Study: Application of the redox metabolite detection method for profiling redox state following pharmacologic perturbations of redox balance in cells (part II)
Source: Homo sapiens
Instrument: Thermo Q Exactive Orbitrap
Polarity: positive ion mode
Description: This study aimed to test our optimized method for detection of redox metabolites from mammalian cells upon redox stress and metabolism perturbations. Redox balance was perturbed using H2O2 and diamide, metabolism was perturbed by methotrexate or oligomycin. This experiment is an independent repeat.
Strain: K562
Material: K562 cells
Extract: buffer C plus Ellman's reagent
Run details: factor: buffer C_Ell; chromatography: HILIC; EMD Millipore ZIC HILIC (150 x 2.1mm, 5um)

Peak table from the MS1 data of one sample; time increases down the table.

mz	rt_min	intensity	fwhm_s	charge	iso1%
147.162	18.63	1.3e5	339	-	-
546.793	18.63	9.2e4	13	-	-
378.878	18.63	8.9e4	11	-	-
480.821	18.63	6.9e4	13	-	-
652.756	18.63	5.1e4	9	-	-
398.839	18.63	5.1e4	20	-	-
586.785	18.63	4.7e4	11	-	-
584.797	18.66	6.4e4	11	-	-
444.850	18.66	6.1e4	11	-	-
498.830	18.66	5.2e4	9	-	-
590.806	18.66	5.2e4	9	-	-
172.152	18.74	7.9e4	26	-	-
203.187	18.74	6.8e4	76	-	-
130.957	18.77	4.1e5	6	-	-
582.271	18.77	8.6e4	13	-	-
217.104	18.77	4.9e4	11	-	-
158.096	18.81	7.4e4	271	-	-
128.948	18.84	9.0e5	13	-	-
128.946	18.84	3.9e5	13	-	-
256.058	18.84	1.5e5	11	-	-
128.914	18.88	4.2e5	28	-	-
572.819	18.88	2.0e5	13	-	-
234.820	18.88	1.2e5	11	-	-
484.843	18.88	8.1e4	13	-	-
253.931	18.88	8.1e4	15	-	-
236.072	18.88	7.7e4	13	-	-
826.737	18.91	9.6e5	21	-	-
665.819	18.91	8.5e5	21	-	-
466.841	18.91	7.8e5	19	-	-
519.838	18.91	7.5e5	21	-	-
605.791	18.91	7.3e5	21	-	-
212.935	18.91	6.9e5	26	-	-
561.827	18.91	6.8e5	23	-	-
342.885	18.91	6.6e5	23	-	-
601.846	18.91	6.3e5	21	-	-
780.801	18.91	6.0e5	19	-	-
316.187	18.91	5.8e5	34	1	26
685.827	18.91	5.5e5	21	-	-
718.801	18.91	5.0e5	23	-	-
455.863	18.91	5.0e5	19	-	-
234.907	18.91	4.7e5	26	-	-
234.929	18.91	4.5e5	15	-	-
319.903	18.91	4.1e5	23	1	36
274.897	18.91	3.5e5	23	-	-
610.863	18.91	3.0e5	21	-	-
711.755	18.91	2.7e5	23	-	-
700.765	18.91	2.7e5	17	-	-
234.928	18.91	2.7e5	11	-	-
571.849	18.91	2.5e5	21	-	-
404.885	18.91	2.4e5	19	-	-
128.969	18.91	2.4e5	15	-	-
917.764	18.91	2.4e5	23	-	-
447.347	18.91	2.1e5	21	-	-
464.856	18.91	2.0e5	23	-	-
128.935	18.91	1.6e5	19	-	-
307.895	18.91	1.4e5	6	-	-
616.813	18.91	1.4e5	17	-	-
70.754	18.91	1.3e5	21	-	-
129.154	18.91	1.1e5	23	-	-
75.200	18.91	9.9e4	17	-	-
741.284	18.91	9.5e4	9	-	-
128.984	18.91	8.0e4	9	-	-
75.199	18.91	7.9e4	17	-	-
72.757	18.91	7.6e4	11	-	-
447.849	18.95	9.2e5	21	-	-
623.827	18.95	8.2e5	17	-	-
612.836	18.95	7.4e5	17	-	-
667.792	18.95	6.6e5	21	-	-
528.855	18.95	6.1e5	19	-	-
625.785	18.95	5.9e5	19	-	-
448.849	18.95	5.9e5	19	-	-
729.791	18.95	5.4e5	19	-	-
645.809	18.95	5.2e5	19	-	-
749.800	18.95	5.0e5	21	-	-
656.800	18.95	5.0e5	19	-	-
813.774	18.95	4.6e5	21	-	-
771.782	18.95	4.5e5	23	-	-
709.782	18.95	4.0e5	26	-	-
870.701	18.95	3.9e5	17	-	-
751.773	18.95	3.9e5	21	-	-
694.845	18.95	3.8e5	21	-	-
740.783	18.95	3.7e5	19	-	-
848.718	18.95	3.7e5	21	-	-
932.701	18.95	3.5e5	23	-	-
762.763	18.95	2.8e5	21	-	-
531.831	18.95	2.8e5	19	1	52
815.745	18.95	2.8e5	23	-	-
590.854	18.95	2.8e5	19	-	-
340.860	18.95	2.7e5	21	-	-
660.777	18.95	1.8e5	15	-	-
526.830	18.95	1.7e5	11	-	-
602.347	18.95	1.7e5	15	-	-
252.025	18.95	1.5e5	32	-	-
941.719	18.95	1.4e5	11	-	-
520.338	18.95	1.4e5	13	-	-
444.872	18.95	1.3e5	21	-	-
286.927	18.95	1.2e5	50	-	-
73.196	18.95	1.2e5	21	-	-
70.753	18.95	1.0e5	11	-	-
72.758	18.95	9.6e4	13	-	-
328.011	18.95	9.2e4	9	-	-
77.642	18.95	8.1e4	17	-	-
393.863	18.99	9.3e5	17	-	-
822.791	18.99	9.0e5	21	-	-
906.774	18.99	9.0e5	21	1	18
760.791	18.99	8.2e5	21	-	-
128.959	18.99	7.8e5	23	-	-
466.855	18.99	7.5e5	19	-	-
497.855	18.99	7.4e5	17	-	-
928.755	18.99	6.7e5	19	-	-
398.884	18.99	6.6e5	21	-	-
707.810	18.99	6.6e5	17	-	-
643.837	18.99	6.4e5	17	-	-
413.859	18.99	6.3e5	17	-	-
634.818	18.99	6.3e5	21	-	-
696.818	18.99	6.1e5	21	-	-
800.810	18.99	5.9e5	21	-	-
769.810	18.99	5.2e5	19	-	-
559.855	18.99	5.2e5	19	-	-
583.809	18.99	4.9e5	19	-	-
477.845	18.99	4.6e5	21	-	-
274.894	18.99	4.5e5	23	-	-
358.917	18.99	4.4e5	23	-	-
866.757	18.99	4.3e5	19	-	-
968.773	18.99	4.2e5	17	-	-
727.819	18.99	4.0e5	19	-	-
875.773	18.99	3.8e5	26	-	-
884.792	18.99	3.7e5	21	-	-
274.935	18.99	3.0e5	26	-	-
811.802	18.99	3.0e5	17	-	-
888.737	18.99	2.8e5	19	-	-
910.720	18.99	2.7e5	21	-	-
837.726	18.99	2.2e5	23	-	-
157.083	18.99	2.1e5	28	-	-
895.781	18.99	2.0e5	15	-	-
509.347	18.99	2.0e5	13	-	-
948.763	18.99	1.9e5	11	-	-
500.328	18.99	1.6e5	9	-	-
593.329	18.99	1.6e5	13	-	-
436.356	18.99	1.4e5	11	-	-
235.080	18.99	1.2e5	34	-	-
722.777	18.99	1.2e5	11	-	-
812.302	18.99	9.0e4	11	-	-
217.104	18.99	8.2e4	9	-	-
276.914	19.02	8.8e5	23	-	-
539.846	19.02	8.3e5	21	-	-
603.819	19.02	8.0e5	17	-	-
844.773	19.02	7.0e5	21	-	-
791.791	19.02	6.5e5	21	-	-
550.837	19.02	6.4e5	21	-	-
360.877	19.02	6.2e5	21	-	-
594.801	19.02	5.8e5	17	-	-
413.872	19.02	5.4e5	21	-	-
488.838	19.02	5.2e5	19	-	-
833.783	19.02	4.6e5	17	-	-
382.878	19.02	4.5e5	21	-	-
864.782	19.02	4.4e5	19	-	-
855.764	19.02	3.9e5	19	-	-
274.925	19.02	3.9e5	15	-	-
674.836	19.02	3.8e5	17	-	-
824.765	19.02	3.7e5	21	-	-
517.864	19.02	3.5e5	9	-	-
954.683	19.02	3.5e5	23	-	-
274.923	19.02	3.2e5	19	-	-
128.961	19.02	2.9e5	19	-	-
677.812	19.02	2.5e5	21	1	39
853.791	19.02	2.4e5	15	-	-
897.755	19.02	2.3e5	23	-	-
939.745	19.02	2.3e5	19	-	-
340.903	19.02	2.3e5	9	-	-
426.867	19.02	2.2e5	17	-	-
582.339	19.02	2.1e5	9	-	-
822.740	19.02	2.0e5	19	-	-
959.755	19.02	1.9e5	17	-	-
877.745	19.02	1.8e5	15	-	-
644.337	19.02	1.8e5	15	-	-
778.827	19.02	1.5e5	15	-	-
297.921	19.02	1.5e5	23	-	-
371.881	19.02	1.5e5	11	-	-
730.292	19.02	1.2e5	11	-	-
317.915	19.02	1.2e5	15	-	-
615.310	19.02	1.1e5	9	-	-
234.823	19.02	1.1e5	9	-	-
551.338	19.02	9.5e4	13	-	-
73.195	19.02	9.4e4	17	-	-
687.800	19.06	5.4e5	28	-	-
678.767	19.06	4.4e5	17	-	-
950.737	19.06	4.4e5	21	-	-
886.764	19.06	4.0e5	19	-	-
166.975	19.06	3.3e5	34	-	-
793.764	19.06	2.8e5	21	-	-
593.830	19.06	2.7e5	21	-	-
835.756	19.06	1.8e5	28	-	-
908.745	19.06	1.6e5	15	-	-
677.311	19.06	1.6e5	11	-	-
758.817	19.06	1.6e5	21	-	-
572.803	19.06	1.5e5	15	-	-
119.085	19.06	1.4e5	194	-	-
827.741	19.06	1.4e5	9	-	-
613.338	19.06	1.4e5	13	-	-
